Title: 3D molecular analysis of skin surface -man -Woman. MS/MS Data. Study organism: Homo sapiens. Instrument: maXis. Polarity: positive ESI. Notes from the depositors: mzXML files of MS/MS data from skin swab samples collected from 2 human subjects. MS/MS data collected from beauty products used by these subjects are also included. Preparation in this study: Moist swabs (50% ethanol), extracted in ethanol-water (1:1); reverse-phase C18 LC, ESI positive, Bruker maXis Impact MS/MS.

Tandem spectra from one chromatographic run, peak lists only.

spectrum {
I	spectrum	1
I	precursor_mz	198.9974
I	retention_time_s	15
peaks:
ion 110.0162: 329
ion 110.9787: 698
ion 111.0097: 520
ion 112.0079: 602
ion 116.9333: 479
ion 128.0170: 493
ion 128.9846: 616
ion 130.0147: 479
ion 137.0658: 274
ion 138.0529: 424
ion 142.9701: 465
ion 146.0219: 233
ion 148.0968: 588
ion 151.0298: 438
ion 152.0341: 712
ion 152.0993: 999
ion 153.0282: 506
ion 158.9560: 602
ion 160.0024: 301
ion 172.9408: 588
ion 172.9591: 657
ion 179.0084: 999
ion 179.0936: 671
ion 180.1202: 917
ion 182.9820: 671
ion 188.9824: 657
ion 191.0372: 725
ion 197.0982: 438
}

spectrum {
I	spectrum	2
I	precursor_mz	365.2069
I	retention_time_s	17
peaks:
ion 131.0055: 596
ion 144.0663: 612
ion 148.0578: 582
ion 176.0522: 626
ion 183.0840: 656
ion 191.1105: 582
ion 200.0333: 701
ion 203.0551: 582
ion 204.0551: 671
ion 213.0216: 671
ion 214.0421: 775
ion 218.0392: 596
ion 219.0427: 626
ion 237.0610: 999
ion 244.9028: 612
ion 247.1153: 820
ion 273.0727: 582
ion 281.0706: 671
ion 282.0656: 716
ion 290.0847: 730
ion 290.9868: 641
ion 322.0059: 716
ion 326.0786: 582
ion 327.1173: 701
ion 348.1473: 730
ion 349.0016: 671
ion 349.0463: 671
ion 363.2130: 656
}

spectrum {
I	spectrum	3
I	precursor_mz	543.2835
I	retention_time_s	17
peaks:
ion 177.0066: 421
ion 181.0413: 598
ion 197.8696: 470
ion 198.0915: 461
ion 206.0349: 470
ion 215.0300: 480
ion 215.0621: 441
ion 246.0343: 490
ion 253.0146: 441
ion 256.0938: 421
ion 284.9332: 441
ion 324.0191: 500
ion 325.8482: 461
ion 331.0949: 480
ion 339.0689: 509
ion 354.0788: 529
ion 362.1096: 509
ion 365.1078: 999
ion 384.0394: 480
ion 396.0712: 490
ion 397.1688: 519
ion 407.0954: 578
ion 413.1393: 676
ion 421.0099: 411
ion 450.0763: 539
ion 453.1036: 411
ion 466.0229: 431
ion 485.8936: 637
}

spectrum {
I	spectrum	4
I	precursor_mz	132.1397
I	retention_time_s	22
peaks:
ion 113.9700: 631
ion 116.0721: 806
ion 116.1062: 842
ion 117.1504: 999
ion 130.0509: 631
ion 130.1665: 613
}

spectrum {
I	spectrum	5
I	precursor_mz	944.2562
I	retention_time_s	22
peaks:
ion 205.0507: 728
ion 380.0414: 604
ion 439.9066: 770
ion 440.8628: 562
ion 448.3556: 791
ion 470.1508: 125
ion 526.0255: 520
ion 538.7603: 479
ion 553.1953: 832
ion 569.9518: 749
ion 640.9330: 416
ion 643.4945: 999
ion 661.9973: 770
ion 662.7040: 624
ion 669.9868: 916
ion 691.9590: 666
ion 713.3820: 874
ion 723.7234: 770
ion 739.4589: 916
ion 743.1806: 708
ion 780.1550: 604
ion 795.8324: 562
ion 833.7567: 666
ion 865.8707: 728
ion 905.8347: 271
ion 928.8665: 874
ion 930.9778: 645
ion 942.6031: 562
}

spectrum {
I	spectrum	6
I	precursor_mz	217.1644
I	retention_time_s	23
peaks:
ion 124.0676: 773
ion 135.0835: 902
ion 144.9835: 81
ion 170.0482: 725
ion 172.9770: 661
ion 177.0171: 999
ion 192.9992: 838
ion 215.0270: 821
ion 215.0883: 580
}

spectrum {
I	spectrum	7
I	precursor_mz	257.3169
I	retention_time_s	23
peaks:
ion 139.0339: 886
ion 195.9097: 622
ion 199.1703: 848
ion 202.1153: 848
ion 206.0348: 584
ion 211.0167: 980
ion 219.2105: 791
ion 221.2553: 94
ion 237.1896: 867
ion 237.9478: 980
ion 239.1516: 716
ion 255.1139: 754
ion 255.1521: 999
}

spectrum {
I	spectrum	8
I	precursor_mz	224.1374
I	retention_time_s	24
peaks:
ion 108.0134: 494
ion 113.9637: 538
ion 118.9446: 362
ion 120.0775: 351
ion 124.9730: 285
ion 136.9444: 428
ion 141.9582: 351
ion 142.9793: 362
ion 144.9608: 494
ion 153.0427: 340
ion 154.9809: 351
ion 161.0129: 450
ion 166.9799: 329
ion 181.0369: 428
ion 183.0157: 450
ion 184.0476: 439
ion 184.9124: 615
ion 185.9473: 560
ion 199.0500: 648
ion 199.9882: 187
ion 201.0278: 615
ion 201.0563: 999
ion 202.0644: 395
ion 207.0929: 406
ion 208.9409: 538
ion 209.0764: 472
ion 211.0601: 450
ion 216.1400: 582
}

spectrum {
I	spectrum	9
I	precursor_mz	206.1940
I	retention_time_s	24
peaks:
ion 97.9690: 542
ion 106.9408: 627
ion 141.9629: 643
ion 144.9584: 627
ion 146.0744: 745
ion 158.9894: 339
ion 160.9649: 610
ion 163.0186: 593
ion 163.0923: 627
ion 163.9701: 762
ion 167.9583: 931
ion 169.0275: 525
ion 186.9498: 576
ion 188.0259: 999
ion 190.9620: 390
}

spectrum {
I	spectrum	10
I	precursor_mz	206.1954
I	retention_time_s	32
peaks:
ion 113.9681: 999
ion 135.0212: 749
ion 136.9586: 788
ion 141.9584: 864
ion 143.9757: 845
ion 145.9251: 615
ion 183.0451: 711
ion 186.9610: 903
ion 188.1244: 576
ion 188.9467: 653
}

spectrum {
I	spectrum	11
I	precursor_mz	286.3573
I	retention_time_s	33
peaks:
ion 87.9814: 870
ion 158.1529: 759
ion 159.9998: 611
ion 173.1527: 574
ion 215.1995: 462
ion 228.0052: 703
ion 228.2306: 740
ion 229.2175: 999
ion 244.9716: 574
ion 247.9985: 943
ion 284.2924: 611
}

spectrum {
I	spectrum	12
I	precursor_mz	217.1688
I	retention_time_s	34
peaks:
ion 97.9908: 708
ion 128.9528: 999
ion 130.9692: 854
ion 132.0987: 763
ion 138.9589: 654
ion 140.9124: 835
ion 146.9946: 200
ion 152.9518: 618
ion 170.9161: 963
ion 175.9362: 490
ion 176.9723: 490
ion 177.0054: 781
ion 181.0826: 490
ion 183.0773: 509
ion 186.9364: 799
ion 199.9349: 581
ion 200.9349: 799
ion 200.9941: 963
ion 205.9950: 799
ion 215.0535: 509
}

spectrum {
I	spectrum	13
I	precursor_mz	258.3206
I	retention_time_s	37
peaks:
ion 86.9449: 247
ion 107.0850: 419
ion 127.0529: 698
ion 127.0753: 440
ion 149.9303: 64
ion 183.1015: 462
ion 185.9800: 408
ion 187.9388: 387
ion 197.0756: 505
ion 197.9088: 494
ion 199.1058: 666
ion 201.1916: 559
ion 215.2168: 397
ion 219.0222: 344
ion 221.0320: 301
ion 239.1518: 999
ion 240.1066: 516
ion 240.2392: 419
ion 243.0599: 204
ion 246.0531: 118
ion 250.9743: 408
}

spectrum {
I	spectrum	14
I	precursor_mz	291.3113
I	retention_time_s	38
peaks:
ion 142.1242: 237
ion 144.1046: 272
ion 147.9949: 223
ion 148.0167: 257
ion 155.9784: 218
ion 158.1202: 168
ion 160.1321: 999
ion 161.1391: 218
ion 162.1663: 168
ion 174.9848: 208
ion 198.0964: 188
ion 207.0014: 203
ion 211.2250: 64
ion 213.1843: 153
ion 226.8048: 168
ion 229.0667: 124
ion 233.0376: 311
ion 249.0176: 223
ion 255.1363: 173
ion 258.2891: 317
ion 271.0774: 129
}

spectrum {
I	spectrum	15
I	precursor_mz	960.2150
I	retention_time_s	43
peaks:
ion 181.0879: 456
ion 416.9742: 999
ion 440.3287: 316
ion 464.9243: 561
ion 474.9132: 491
ion 513.3624: 88
ion 526.4094: 719
ion 584.6138: 473
ion 585.8797: 421
ion 589.8644: 543
ion 597.0136: 929
ion 618.8926: 701
ion 678.9215: 543
ion 712.4902: 631
ion 725.9150: 684
ion 765.7350: 316
ion 766.3628: 894
ion 780.7227: 614
ion 828.2858: 526
ion 841.1218: 701
ion 943.9791: 386
ion 953.4289: 316
}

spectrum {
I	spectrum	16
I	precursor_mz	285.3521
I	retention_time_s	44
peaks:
ion 93.0732: 616
ion 98.9246: 267
ion 103.0775: 633
ion 125.1004: 200
ion 139.9176: 783
ion 142.0603: 733
ion 149.1324: 699
ion 163.1560: 366
ion 177.1815: 733
ion 191.1795: 783
ion 193.9986: 833
ion 194.9753: 666
ion 206.8613: 416
ion 212.0008: 600
ion 225.1510: 533
ion 241.0233: 250
ion 244.2309: 633
ion 245.0774: 433
ion 249.1779: 583
ion 261.0498: 616
ion 265.2592: 533
ion 267.2617: 533
ion 277.9076: 383
ion 283.1529: 999
}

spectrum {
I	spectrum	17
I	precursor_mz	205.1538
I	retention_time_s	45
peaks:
ion 114.9707: 441
ion 128.9483: 509
ion 130.0623: 343
ion 131.9570: 509
ion 139.9835: 735
ion 142.0627: 343
ion 144.0808: 401
ion 145.9328: 264
ion 146.9312: 147
ion 146.9971: 294
ion 159.0925: 362
ion 186.9590: 411
ion 187.9607: 343
ion 188.0732: 999
ion 189.0757: 441
}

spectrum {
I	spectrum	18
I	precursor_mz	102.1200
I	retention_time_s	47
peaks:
ion 99.0038: 999
ion 100.0760: 871
}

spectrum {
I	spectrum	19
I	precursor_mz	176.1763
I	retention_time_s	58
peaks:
ion 97.9719: 534
ion 106.9945: 671
ion 115.0326: 630
ion 117.0387: 68
ion 117.9358: 712
ion 125.0983: 589
ion 130.0351: 726
ion 131.0444: 671
ion 141.0259: 602
ion 158.0053: 493
ion 158.1174: 561
ion 158.9621: 999
}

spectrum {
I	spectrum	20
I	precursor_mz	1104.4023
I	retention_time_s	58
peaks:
ion 168.0644: 313
ion 181.0827: 269
ion 182.0801: 374
ion 183.0988: 999
ion 294.9922: 408
ion 471.0927: 43
ion 486.2672: 269
ion 536.7635: 165
ion 669.2364: 252
ion 675.9496: 104
ion 789.9568: 243
ion 818.7855: 156
ion 833.7985: 365
ion 879.4789: 313
ion 941.2920: 52
ion 967.9961: 356
ion 985.1193: 43
ion 989.9901: 165
ion 1000.6234: 139
}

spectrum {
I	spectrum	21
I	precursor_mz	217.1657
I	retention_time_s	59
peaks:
ion 96.0137: 779
ion 135.0514: 830
ion 143.1105: 830
ion 152.0575: 711
ion 157.0788: 678
ion 165.0345: 627
ion 168.9270: 999
ion 170.9787: 576
ion 174.9718: 491
ion 174.9982: 948
ion 176.9354: 491
ion 183.0210: 830
ion 187.1434: 745
ion 192.9969: 559
ion 201.1495: 931
ion 201.9715: 745
ion 202.9851: 322
}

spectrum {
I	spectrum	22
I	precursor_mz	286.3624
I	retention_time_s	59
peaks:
ion 158.0479: 722
ion 163.1511: 999
ion 188.1109: 925
ion 189.1055: 259
ion 209.1916: 925
ion 241.9578: 777
ion 242.9269: 574
ion 248.2368: 574
ion 267.1480: 685
}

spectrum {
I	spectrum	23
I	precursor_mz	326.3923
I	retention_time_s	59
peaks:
ion 129.0546: 343
ion 178.9658: 389
ion 213.8911: 267
ion 218.9872: 336
ion 238.0366: 267
ion 241.9727: 236
ion 249.2566: 206
ion 265.0741: 282
ion 268.2693: 336
ion 273.0995: 259
ion 285.2744: 999
ion 285.8647: 328
ion 286.2778: 351
ion 301.1375: 252
}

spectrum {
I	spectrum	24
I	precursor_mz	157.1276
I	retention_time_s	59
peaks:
ion 87.8919: 395
ion 97.9712: 506
ion 110.0058: 802
ion 110.9783: 469
ion 116.9763: 530
ion 117.9359: 999
ion 128.0350: 481
ion 128.9348: 247
ion 139.9662: 789
ion 141.9605: 814
ion 157.1262: 703
}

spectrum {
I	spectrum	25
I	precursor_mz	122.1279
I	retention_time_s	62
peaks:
ion 90.0784: 545
ion 102.0379: 693
ion 105.9352: 999
}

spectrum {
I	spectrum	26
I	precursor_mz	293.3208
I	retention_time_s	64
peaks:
ion 78.0516: 277
ion 121.0677: 147
ion 124.0101: 228
ion 147.9872: 125
ion 160.1323: 999
ion 161.1343: 174
ion 165.0140: 228
ion 170.9708: 239
ion 188.0289: 244
ion 197.0254: 223
ion 198.9207: 228
ion 207.0301: 195
ion 208.9843: 255
ion 226.9368: 271
ion 250.9650: 163
ion 251.0361: 206
ion 273.2125: 266
ion 274.2118: 195
ion 279.1462: 179
}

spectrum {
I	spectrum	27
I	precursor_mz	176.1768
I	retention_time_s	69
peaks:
ion 92.0510: 587
ion 101.9474: 360
ion 106.9945: 330
ion 115.0326: 525
ion 116.9741: 412
ion 132.0051: 505
ion 133.1046: 443
ion 136.0729: 422
ion 143.1081: 628
ion 152.0624: 525
ion 157.0563: 505
ion 158.0053: 999
ion 158.9646: 360
ion 159.1177: 463
ion 159.9696: 340
ion 174.0518: 360
}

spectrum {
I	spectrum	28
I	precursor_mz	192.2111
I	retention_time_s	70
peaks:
ion 131.9571: 320
ion 145.9617: 366
ion 148.9528: 198
ion 149.9646: 999
ion 149.9841: 290
ion 150.9653: 359
ion 155.9736: 229
ion 163.8558: 137
ion 167.9716: 198
ion 167.9896: 236
ion 169.9760: 236
ion 170.9917: 534
ion 177.0016: 122
}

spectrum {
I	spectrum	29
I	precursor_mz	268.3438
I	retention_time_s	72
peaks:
ion 91.9480: 810
ion 109.0998: 672
ion 113.9618: 551
ion 117.0903: 793
ion 130.9989: 603
ion 160.0728: 878
ion 198.0070: 999
ion 203.2374: 930
ion 226.8920: 793
ion 226.9609: 241
ion 229.0188: 896
ion 233.2354: 689
ion 243.0447: 569
ion 249.2597: 861
ion 251.1543: 861
ion 251.2016: 654
}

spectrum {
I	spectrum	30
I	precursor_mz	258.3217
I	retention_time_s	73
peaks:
ion 101.9795: 999
ion 162.0093: 622
ion 193.0741: 917
ion 195.0698: 704
ion 206.0551: 737
ion 208.9095: 459
ion 214.7940: 196
ion 215.9327: 655
ion 236.0667: 704
ion 239.1489: 590
ion 255.0412: 590
ion 256.1195: 557
}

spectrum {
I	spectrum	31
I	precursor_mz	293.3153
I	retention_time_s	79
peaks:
ion 101.0775: 245
ion 142.1221: 245
ion 157.0316: 245
ion 159.9622: 215
ion 160.1331: 999
ion 161.1405: 285
ion 189.0372: 215
ion 193.0080: 265
ion 197.0955: 270
ion 202.0395: 270
ion 214.9196: 200
ion 225.1423: 245
ion 232.2885: 45
ion 233.0078: 170
ion 235.0562: 235
ion 254.9049: 125
ion 258.9744: 230
ion 274.2214: 230
ion 275.2345: 185
}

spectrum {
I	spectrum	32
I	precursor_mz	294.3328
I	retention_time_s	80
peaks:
ion 102.0942: 157
ion 127.1136: 166
ion 160.1351: 999
ion 161.1404: 219
ion 162.0627: 108
ion 183.0991: 189
ion 212.9875: 127
ion 215.1384: 144
ion 224.9035: 59
ion 229.0762: 95
ion 232.9348: 137
ion 232.9561: 131
ion 235.0470: 124
ion 239.0384: 118
ion 251.9810: 173
ion 273.8728: 95
ion 274.2259: 173
ion 274.8714: 140
ion 284.7827: 85
ion 287.9172: 114
}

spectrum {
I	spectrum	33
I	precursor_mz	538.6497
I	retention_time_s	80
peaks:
ion 188.0755: 66
ion 209.9838: 461
ion 215.1793: 428
ion 258.8911: 395
ion 273.0634: 417
ion 293.8965: 351
ion 327.0928: 494
ion 337.0414: 538
ion 358.8013: 55
ion 386.0665: 406
ion 401.8384: 285
ion 443.8769: 516
ion 464.8949: 318
ion 473.2763: 340
ion 479.8436: 274
ion 482.8643: 307
ion 486.0437: 505
ion 495.3210: 373
ion 496.2647: 263
ion 498.4967: 999
ion 507.4881: 549
ion 518.9050: 329
}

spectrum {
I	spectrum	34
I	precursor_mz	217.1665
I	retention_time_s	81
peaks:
ion 111.0390: 933
ion 144.9706: 711
ion 157.0788: 267
ion 168.9192: 844
ion 174.9944: 999
ion 183.0990: 289
ion 215.0945: 955
ion 215.2054: 578
}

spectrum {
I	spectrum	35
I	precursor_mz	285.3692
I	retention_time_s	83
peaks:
ion 105.0687: 666
ion 111.0810: 799
ion 113.1307: 815
ion 115.9606: 433
ion 118.0915: 749
ion 120.1479: 916
ion 121.1015: 815
ion 125.0938: 599
ion 129.1360: 649
ion 146.9730: 550
ion 148.9989: 516
ion 174.9823: 932
ion 191.1796: 500
ion 193.9932: 999
ion 203.2034: 699
ion 205.1879: 533
ion 209.1916: 166
ion 211.9980: 533
ion 235.1750: 633
ion 239.0198: 566
ion 243.2305: 649
ion 244.9810: 366
ion 248.2461: 782
ion 256.2088: 150
ion 261.0692: 283
ion 283.2736: 616
}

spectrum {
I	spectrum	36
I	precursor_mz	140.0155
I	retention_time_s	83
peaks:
ion 98.9544: 853
ion 111.9634: 666
ion 121.0438: 832
ion 121.9648: 686
ion 124.0789: 999
ion 138.0692: 978
}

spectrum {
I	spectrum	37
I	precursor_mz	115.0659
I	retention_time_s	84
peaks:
ion 113.0270: 999
}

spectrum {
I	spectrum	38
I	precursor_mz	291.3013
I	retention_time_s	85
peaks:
ion 110.9405: 194
ion 128.1115: 337
ion 140.1083: 250
ion 160.1307: 999
ion 161.1382: 331
ion 184.9370: 81
ion 192.9111: 250
ion 194.9337: 256
ion 197.0897: 300
ion 197.1512: 94
ion 201.0507: 200
ion 247.9765: 225
ion 253.1352: 343
ion 262.9274: 231
ion 271.2612: 169
ion 273.2152: 281
}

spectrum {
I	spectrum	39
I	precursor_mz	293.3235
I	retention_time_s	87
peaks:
ion 75.9150: 142
ion 103.0917: 55
ion 123.0395: 125
ion 129.8991: 153
ion 142.1505: 108
ion 160.1320: 999
ion 177.0016: 108
ion 177.0334: 146
ion 191.0036: 149
ion 214.9108: 128
ion 230.8623: 125
ion 230.9561: 94
ion 231.0347: 198
ion 249.9859: 177
ion 254.9111: 104
ion 263.9997: 121
ion 273.2220: 250
}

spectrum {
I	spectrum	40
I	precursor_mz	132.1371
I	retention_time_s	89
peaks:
ion 110.9489: 451
ion 111.0244: 967
ion 112.0287: 999
ion 113.9596: 226
ion 113.9745: 403
}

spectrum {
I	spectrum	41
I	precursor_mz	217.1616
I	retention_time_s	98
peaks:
ion 128.9845: 583
ion 129.0523: 649
ion 147.9684: 699
ion 159.1277: 733
ion 175.9944: 999
ion 200.9547: 965
ion 212.0154: 666
ion 215.0857: 566
}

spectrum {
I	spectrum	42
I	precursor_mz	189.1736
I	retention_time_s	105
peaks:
ion 129.0885: 364
ion 130.9670: 270
ion 145.9256: 500
ion 145.9713: 312
ion 149.9684: 999
ion 150.9725: 156
ion 152.9617: 593
ion 155.0679: 500
ion 164.9859: 603
ion 165.9816: 302
ion 181.9512: 312
}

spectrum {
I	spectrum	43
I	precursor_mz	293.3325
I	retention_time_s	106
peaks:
ion 100.0798: 733
ion 119.0447: 616
ion 123.0438: 250
ion 155.8792: 666
ion 158.1178: 600
ion 160.1315: 849
ion 161.0586: 633
ion 161.1343: 816
ion 161.9461: 300
ion 163.1561: 283
ion 163.2095: 383
ion 168.9425: 250
ion 174.0728: 666
ion 193.0134: 466
ion 202.1242: 949
ion 207.0818: 999
ion 207.9387: 516
ion 210.9448: 549
ion 234.9431: 666
ion 259.1951: 516
ion 273.2081: 716
}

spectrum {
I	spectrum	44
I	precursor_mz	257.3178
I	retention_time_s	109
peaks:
ion 177.0200: 999
ion 194.0070: 578
ion 196.0604: 491
ion 213.9375: 631
ion 215.1995: 946
ion 223.0512: 298
ion 238.2207: 158
ion 238.9798: 228
}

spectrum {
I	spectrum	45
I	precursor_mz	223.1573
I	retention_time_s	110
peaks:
ion 115.8642: 999
ion 128.9529: 788
ion 132.9807: 788
ion 141.9594: 826
ion 142.9569: 769
ion 143.9543: 692
ion 168.9347: 307
ion 176.0023: 846
ion 178.9525: 692
ion 179.1175: 865
ion 182.9860: 461
ion 183.9886: 807
ion 191.0091: 634
ion 204.9229: 615
ion 207.0990: 653
ion 207.1391: 922
}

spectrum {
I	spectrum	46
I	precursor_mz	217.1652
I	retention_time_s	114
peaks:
ion 107.0418: 682
ion 113.9639: 634
ion 128.9506: 333
ion 141.8304: 825
ion 144.0844: 920
ion 147.0019: 872
ion 159.0148: 555
ion 159.9646: 460
ion 165.0907: 587
ion 183.0990: 793
ion 183.8131: 111
ion 185.9232: 524
ion 199.9547: 492
ion 211.0373: 634
ion 215.0945: 999
}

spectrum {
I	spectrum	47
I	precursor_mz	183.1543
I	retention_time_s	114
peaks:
ion 97.0752: 270
ion 97.9672: 770
ion 100.9314: 229
ion 107.0851: 212
ion 114.9558: 306
ion 116.9354: 288
ion 117.9769: 176
ion 137.1752: 182
ion 139.9647: 217
ion 140.9654: 264
ion 141.9594: 999
ion 142.9629: 288
ion 157.9807: 294
ion 159.9650: 464
ion 165.0907: 746
ion 167.0110: 311
}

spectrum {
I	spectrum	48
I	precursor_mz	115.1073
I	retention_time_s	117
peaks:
ion 97.9930: 738
ion 113.0208: 999
}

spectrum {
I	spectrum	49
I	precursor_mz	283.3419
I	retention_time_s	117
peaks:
ion 95.0124: 782
ion 95.0880: 449
ion 116.9721: 666
ion 117.0474: 290
ion 134.9174: 637
ion 206.0868: 376
ion 221.9238: 680
ion 223.0975: 637
ion 224.0954: 565
ion 236.9973: 637
ion 239.1585: 579
ion 241.2183: 898
ion 242.9860: 550
ion 244.2344: 348
ion 246.8658: 579
ion 253.0595: 492
ion 265.8361: 319
ion 266.2515: 999
ion 281.0914: 463
ion 281.1214: 521
}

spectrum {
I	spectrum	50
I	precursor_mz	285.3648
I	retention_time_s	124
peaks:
ion 115.0518: 165
ion 117.0839: 417
ion 141.9039: 398
ion 163.1536: 349
ion 179.0057: 446
ion 182.0720: 398
ion 190.9981: 213
ion 201.1805: 349
ion 213.1787: 340
ion 217.0951: 330
ion 223.0958: 437
ion 223.1277: 504
ion 225.0944: 378
ion 226.9250: 252
ion 236.9970: 349
ion 237.1134: 320
ion 238.9829: 340
ion 244.2310: 349
ion 244.9997: 417
ion 246.0534: 446
ion 253.0846: 475
ion 255.0254: 175
ion 265.2554: 999
ion 271.0745: 446
ion 283.0425: 398
ion 283.1262: 359
ion 283.1530: 301
ion 283.2836: 534
}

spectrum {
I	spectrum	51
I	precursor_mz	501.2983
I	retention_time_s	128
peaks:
ion 101.9496: 685
ion 203.0221: 372
ion 216.9956: 999
ion 220.9379: 901
ion 230.9260: 666
ion 244.0044: 157
ion 253.0500: 725
ion 269.0051: 646
ion 315.1234: 685
ion 321.7925: 803
ion 325.2531: 921
ion 440.5007: 822
ion 482.2483: 490
}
